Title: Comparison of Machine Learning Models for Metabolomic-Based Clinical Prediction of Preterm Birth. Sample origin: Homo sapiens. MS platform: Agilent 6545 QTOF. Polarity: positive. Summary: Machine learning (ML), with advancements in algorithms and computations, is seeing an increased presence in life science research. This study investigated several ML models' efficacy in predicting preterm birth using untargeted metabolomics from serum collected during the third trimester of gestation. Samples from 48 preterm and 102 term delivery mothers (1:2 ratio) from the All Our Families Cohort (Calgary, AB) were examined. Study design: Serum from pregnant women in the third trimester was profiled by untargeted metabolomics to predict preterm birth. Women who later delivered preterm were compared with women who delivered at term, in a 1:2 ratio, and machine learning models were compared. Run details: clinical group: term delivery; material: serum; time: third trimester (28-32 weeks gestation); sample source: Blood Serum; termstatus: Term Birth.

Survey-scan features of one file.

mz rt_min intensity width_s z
167.067 4.17 3.4e2 2 -
213.073 4.18 6.8e2 3 -
172.550 4.18 4.8e2 3 -
89.940 4.18 3.2e2 11 -
202.047 4.18 6.9e2 4 -
539.269 4.19 1.3e3 4 2
180.065 4.19 1.2e3 3 -
333.150 4.19 7.2e2 5 -
160.133 4.19 6.7e2 4 -
291.168 4.19 5.9e2 6 -
224.029 4.19 5.4e2 3 -
100.076 4.19 3.3e2 4 -
768.432 4.19 3.0e2 2 -
114.128 4.20 4.3e2 1 -
197.115 4.20 3.9e2 4 -
107.951 4.20 3.5e2 30 -
213.012 4.21 6.1e2 3 -
214.917 4.21 3.4e2 9 -
193.143 4.22 8.0e2 5 -
407.188 4.22 5.2e2 3 -
364.221 4.22 4.6e2 11 -
235.094 4.23 7.7e2 6 -
114.966 4.23 3.0e2 2 -
88.952 4.23 3.6e2 8 -
63.003 4.23 3.1e2 4 -
614.780 4.24 1.1e3 3 2
402.863 4.24 5.5e2 2 -
622.763 4.24 4.7e2 2 -
312.136 4.24 3.8e2 3 -
625.771 4.24 3.7e2 2 -
111.968 4.24 3.6e2 18 -
240.127 4.24 3.6e2 2 -
402.235 4.25 1.0e3 4 -
521.748 4.25 4.3e2 2 -
504.778 4.25 4.1e2 5 -
635.351 4.25 4.0e2 6 -
225.110 4.25 2.7e2 2 -
652.366 4.25 1.3e3 15 -
767.429 4.25 8.8e2 12 1
311.886 4.25 8.5e2 3 -
229.104 4.25 8.1e2 6 -
287.146 4.25 3.5e2 5 -
421.170 4.25 3.4e2 2 -
670.376 4.26 3.3e2 3 -
353.490 4.27 5.4e2 3 -
347.899 4.27 4.8e2 3 -
811.455 4.27 4.7e2 15 -
463.529 4.27 4.4e2 4 3
505.275 4.27 3.0e2 5 -
686.807 4.27 5.1e2 3 -
303.156 4.28 6.0e2 4 -
705.392 4.28 4.9e2 12 -
434.519 4.28 4.2e2 2 -
450.881 4.28 3.4e2 3 3
186.149 4.29 1.0e3 3 -
314.217 4.29 4.8e2 4 -
177.052 4.29 3.6e2 2 -
472.756 4.29 3.0e2 7 -
643.290 4.29 2.9e2 2 -
227.089 4.29 1.2e3 3 -
194.116 4.30 5.7e2 5 -
208.095 4.30 4.8e2 2 -
191.068 4.30 8.9e2 4 -
266.174 4.30 3.6e2 2 -
245.135 4.30 3.6e2 4 -
552.314 4.30 3.5e2 5 -
363.198 4.31 1.2e3 4 -
238.180 4.31 1.2e3 4 -
441.738 4.31 6.7e2 15 -
432.279 4.31 5.5e2 4 -
97.969 4.32 4.2e2 32 -
224.126 4.32 3.3e2 5 -
254.175 4.32 2.9e2 2 -
450.744 4.33 4.4e2 10 -
456.251 4.33 4.4e2 7 -
131.929 4.33 2.6e2 4 -
275.137 4.33 2.5e2 2 -
165.102 4.33 5.0e2 3 -
174.068 4.34 1.1e3 3 -
251.125 4.34 6.0e2 4 -
196.050 4.34 5.2e2 3 -
63.003 4.34 4.3e2 4 -
225.110 4.34 4.0e2 12 -
943.988 4.34 3.0e2 17 -
442.240 4.34 5.2e2 12 -
386.204 4.34 4.6e2 3 -
560.311 4.34 3.9e2 7 2
816.459 4.34 3.6e2 7 -
176.065 4.34 3.5e2 1 -
763.295 4.34 3.1e2 2 -
670.376 4.34 2.8e2 2 -
376.907 4.35 1.2e3 3 -
88.509 4.35 8.2e2 49 -
125.071 4.35 3.1e2 2 -
636.351 4.35 2.8e2 4 -
763.434 4.35 1.1e3 13 1
878.497 4.35 9.6e2 4 1
752.302 4.35 7.6e2 3 2
626.350 4.35 6.9e2 18 -
273.095 4.35 6.6e2 3 -
755.311 4.35 6.5e2 3 2
737.418 4.35 6.1e2 11 1
507.195 4.35 5.6e2 3 3
766.303 4.35 3.0e2 1 -
989.563 4.35 2.7e2 2 -
971.554 4.36 9.6e2 13 1
653.366 4.36 6.5e2 12 -
781.444 4.36 3.9e2 4 -
638.350 4.36 3.8e2 2 -
496.549 4.36 3.7e2 3 3
746.419 4.36 3.3e2 3 -
196.095 4.36 1.3e3 4 -
247.142 4.36 6.0e2 3 -
82.022 4.36 4.4e2 37 -
199.094 4.36 3.5e2 3 -
139.075 4.37 6.8e2 6 -
400.219 4.37 5.2e2 11 -
114.092 4.37 4.4e2 2 -
620.339 4.37 3.1e2 2 -
303.141 4.38 1.0e3 7 -
419.756 4.38 4.7e2 10 -
166.122 4.39 7.7e2 4 -
246.023 4.39 3.8e2 2 -
248.126 4.39 3.0e2 2 -
114.966 4.39 2.6e2 4 -
451.213 4.39 4.2e2 2 -
875.505 4.39 2.6e2 4 -
90.976 4.40 4.0e2 17 -
129.959 4.40 2.5e2 2 -
477.306 4.40 7.9e2 10 -
377.176 4.40 4.0e2 2 -
66.004 4.40 3.0e2 5 -
223.094 4.42 9.5e2 8 -
134.118 4.42 3.9e2 9 -
231.090 4.42 2.7e2 2 -
486.281 4.43 3.9e2 7 -
225.073 4.43 4.4e2 6 -
169.120 4.43 4.1e2 2 -
420.733 4.43 3.8e2 11 -
192.100 4.43 3.5e2 2 -
193.997 4.43 3.3e2 7 -
69.070 4.43 3.2e2 1 -
528.290 4.44 4.9e2 11 -
560.807 4.44 3.5e2 2 -
111.117 4.44 1.2e3 3 -
506.277 4.44 7.5e2 13 2
248.125 4.45 4.2e2 2 -
171.099 4.45 3.4e2 2 -
471.223 4.45 2.8e2 2 -
275.136 4.45 9.4e2 3 -
253.105 4.45 8.4e2 8 -
749.381 4.45 5.2e2 3 -
455.262 4.46 9.3e2 6 -
475.290 4.46 5.5e2 12 -
989.562 4.46 2.4e2 1 -
258.131 4.47 4.7e2 9 -
257.099 4.47 4.0e2 3 -
514.306 4.47 3.8e2 9 -
567.318 4.47 2.8e2 6 -
285.130 4.48 8.3e2 4 -
193.084 4.48 6.7e2 4 -
476.302 4.48 4.6e2 3 -
283.114 4.48 4.0e2 9 -
254.174 4.48 3.6e2 2 -
77.998 4.48 3.4e2 7 -
80.993 4.48 3.2e2 4 -
329.156 4.48 4.0e2 8 -
257.980 4.48 4.0e2 5 -
303.166 4.48 3.5e2 10 -
407.224 4.49 7.0e2 4 -
286.200 4.49 2.8e2 2 -
561.811 4.49 7.2e2 14 -
255.119 4.49 5.7e2 9 -
89.940 4.49 3.9e2 22 -
456.263 4.49 3.0e2 3 -
241.104 4.50 1.0e3 4 -
63.003 4.50 3.4e2 5 -
179.068 4.50 3.1e2 2 -
562.313 4.51 5.2e2 13 -
818.476 4.51 1.3e3 9 1
583.824 4.51 4.8e2 15 2
175.076 4.51 3.3e2 2 -
114.966 4.51 3.0e2 2 -
172.097 4.52 5.1e2 3 -
504.782 4.52 3.4e2 8 -
874.501 4.53 5.5e2 20 -
122.097 4.53 3.6e2 5 -
476.267 4.54 6.3e2 12 -
530.824 4.54 3.6e2 13 -
639.860 4.54 3.6e2 9 -
129.959 4.54 3.1e2 7 -
192.100 4.54 7.7e2 3 -
63.003 4.54 4.2e2 5 -
295.115 4.54 3.5e2 10 -
80.993 4.54 3.0e2 4 -
504.279 4.55 5.2e2 15 -
66.004 4.55 3.0e2 3 -
70.513 4.55 2.9e2 3 -
608.842 4.55 1.1e3 11 -
566.330 4.55 9.0e2 10 1
531.325 4.55 3.0e2 3 -
229.105 4.56 3.7e2 5 -
617.345 4.56 7.1e2 13 2
210.110 4.56 5.9e2 4 -
639.358 4.56 4.9e2 15 -
253.140 4.56 3.5e2 5 -
131.930 4.56 3.3e2 2 -
386.204 4.57 7.5e2 4 -
248.126 4.57 6.4e2 4 -
294.691 4.57 5.0e2 5 -
269.099 4.57 4.3e2 2 -
110.008 4.57 3.1e2 4 -
588.374 4.57 7.5e2 4 -
224.128 4.57 4.7e2 6 -
511.287 4.57 3.7e2 17 -
313.665 4.57 3.5e2 3 -
239.125 4.59 1.2e3 5 -
196.096 4.59 4.0e2 4 -
541.815 4.59 2.7e2 4 -
358.209 4.60 7.1e2 4 -
640.363 4.60 2.9e2 2 -
225.110 4.60 5.5e2 14 -
214.918 4.60 3.5e2 11 -
66.004 4.60 3.3e2 2 -
199.131 4.61 8.1e2 3 -
347.166 4.61 7.9e2 6 -
609.344 4.61 5.3e2 18 -
212.071 4.61 3.5e2 2 -
520.331 4.61 3.2e2 2 -
481.275 4.61 2.8e2 2 -
402.235 4.61 6.7e2 4 -
476.769 4.61 4.1e2 11 -
193.084 4.62 5.8e2 4 -
129.959 4.62 3.0e2 2 -
663.874 4.62 1.2e3 12 2
427.741 4.62 4.9e2 15 -
80.993 4.62 3.5e2 10 -
597.349 4.62 3.3e2 8 -
986.569 4.62 3.2e2 3 -
309.129 4.62 3.0e2 2 -
455.262 4.62 3.0e2 3 -
664.878 4.63 5.0e2 13 -
451.250 4.63 4.4e2 3 -
694.892 4.63 4.1e2 13 2
227.088 4.63 3.4e2 2 -
211.144 4.64 7.9e2 4 -
930.546 4.64 4.6e2 11 -
559.814 4.64 5.8e2 14 2
586.357 4.64 4.2e2 9 -
985.569 4.64 3.9e2 17 -
671.877 4.64 3.8e2 16 -
616.343 4.64 3.8e2 19 -
848.486 4.64 3.5e2 23 -
89.940 4.64 3.0e2 8 -
239.089 4.65 8.4e2 4 -
672.879 4.65 6.8e2 15 2
531.801 4.65 6.6e2 12 2
225.073 4.65 4.2e2 4 -
469.277 4.65 3.5e2 5 -
513.303 4.66 1.3e3 18 1
615.850 4.66 4.1e2 11 -
111.968 4.66 3.8e2 11 -
678.394 4.66 4.3e2 19 -
671.383 4.66 4.3e2 16 -
193.997 4.66 3.2e2 5 -
131.930 4.66 2.8e2 7 -
183.063 4.67 1.1e3 3 -
243.113 4.67 3.4e2 3 -
641.892 4.67 3.2e2 6 -
673.882 4.67 2.5e2 3 -
929.544 4.68 8.7e2 11 -
233.114 4.68 4.2e2 2 -
205.045 4.68 4.0e2 3 -
134.118 4.68 2.9e2 4 -
207.099 4.68 4.2e2 5 -
642.392 4.68 3.3e2 5 -
679.886 4.68 3.3e2 7 -
286.237 4.69 7.4e2 3 -
279.120 4.69 3.5e2 5 -
273.130 4.70 6.8e2 5 -
261.157 4.70 6.0e2 3 -
750.928 4.70 3.7e2 10 2
122.097 4.70 3.2e2 8 -
943.989 4.70 3.1e2 6 -
734.421 4.70 2.8e2 5 -
728.414 4.70 7.8e2 12 1
283.151 4.70 7.1e2 6 -
217.144 4.70 4.8e2 3 -
726.917 4.70 4.1e2 11 2
699.439 4.70 3.5e2 6 -
472.282 4.70 3.1e2 2 -
229.107 4.71 1.1e3 4 -
267.120 4.71 8.3e2 5 -
163.549 4.71 7.5e2 3 -
670.882 4.71 5.1e2 16 -
350.225 4.71 5.0e2 10 -
708.412 4.71 3.7e2 4 -
189.050 4.71 3.4e2 2 -
107.950 4.71 3.2e2 17 -
719.910 4.71 1.0e3 11 2
386.204 4.71 9.0e2 3 -
784.449 4.71 6.8e2 11 -
615.348 4.71 6.4e2 16 -
211.058 4.71 4.9e2 3 -
471.736 4.71 4.0e2 4 -
986.568 4.71 3.1e2 3 -
776.447 4.71 3.1e2 5 -
283.114 4.72 7.4e2 7 -
728.914 4.72 6.1e2 12 2
625.373 4.72 6.1e2 13 -
805.961 4.72 4.4e2 10 2
587.336 4.72 7.1e2 12 2
736.440 4.72 6.9e2 13 -
103.054 4.72 3.5e2 3 -
335.136 4.73 1.0e3 3 -
839.983 4.73 6.3e2 13 -
774.942 4.73 1.0e3 11 1
483.275 4.73 9.9e2 16 2
219.099 4.73 8.5e2 3 -
238.180 4.73 5.7e2 3 -
643.371 4.73 5.2e2 12 -
63.003 4.73 4.5e2 3 -
452.737 4.73 3.6e2 4 -
699.406 4.73 2.9e2 2 -
959.554 4.73 2.9e2 5 -
90.976 4.74 2.8e2 4 -
848.485 4.74 2.7e2 3 -
677.397 4.75 9.0e2 12 -
750.426 4.75 4.4e2 15 -
279.096 4.75 4.4e2 2 -
861.995 4.75 4.0e2 10 -
330.190 4.75 3.6e2 2 -
428.243 4.75 3.4e2 2 -
214.918 4.75 3.3e2 3 -
733.423 4.75 3.2e2 15 -
838.978 4.75 2.9e2 5 -
783.947 4.75 7.0e2 11 1
597.767 4.75 3.1e2 2 -
168.138 4.76 4.5e2 3 -
253.140 4.76 4.5e2 6 -
783.444 4.76 3.3e2 8 -
830.476 4.77 1.0e3 13 2
642.869 4.77 5.7e2 14 -
265.104 4.77 4.6e2 18 -
680.388 4.77 3.3e2 9 -
790.452 4.77 3.0e2 7 -
775.444 4.77 9.0e2 11 -
414.235 4.77 4.4e2 18 -
525.738 4.77 4.3e2 3 -
840.483 4.77 3.9e2 10 -
894.510 4.77 3.4e2 3 -
289.160 4.77 2.7e2 2 -
726.415 4.78 5.8e2 17 -
405.759 4.78 5.0e2 12 -
329.156 4.78 4.1e2 4 -
363.478 4.78 3.7e2 2 -
734.422 4.78 3.2e2 3 -
580.260 4.78 3.1e2 1 -
218.115 4.78 2.9e2 1 -
251.175 4.78 5.8e2 2 -
592.344 4.78 4.0e2 6 -
782.947 4.78 3.9e2 12 -
469.277 4.78 3.6e2 2 -
126.091 4.79 8.6e2 4 -
261.156 4.79 4.2e2 2 -
837.985 4.79 3.9e2 13 2
973.564 4.79 3.4e2 14 -
735.922 4.79 3.2e2 5 -
839.481 4.80 8.7e2 11 -
666.269 4.80 8.4e2 4 2
449.839 4.80 5.1e2 4 3
209.114 4.80 4.8e2 16 -
608.340 4.80 2.5e2 2 -
886.512 4.81 7.8e2 11 -
655.279 4.81 7.8e2 3 2
139.075 4.81 7.5e2 4 -
211.143 4.81 5.7e2 3 -
391.193 4.81 5.4e2 6 -
790.955 4.81 3.5e2 10 -
959.561 4.81 2.5e2 4 -
253.105 4.81 1.2e3 4 -
895.015 4.81 6.5e2 12 1
782.451 4.81 4.8e2 16 -
698.905 4.81 4.5e2 12 2
209.079 4.81 4.5e2 6 -
249.109 4.81 4.0e2 9 -
622.355 4.81 3.7e2 16 -
197.079 4.81 3.3e2 2 -
179.068 4.81 3.0e2 8 -
165.089 4.82 9.0e2 4 -
754.438 4.82 5.0e2 13 -
789.461 4.82 4.7e2 20 -
446.294 4.82 9.6e2 3 -
677.002 4.82 3.7e2 3 -
318.164 4.83 8.1e2 3 -
475.324 4.83 3.8e2 2 -
275.125 4.83 3.0e2 3 -
917.028 4.83 3.0e2 8 2
272.185 4.83 7.6e2 4 -
941.544 4.83 7.3e2 12 2
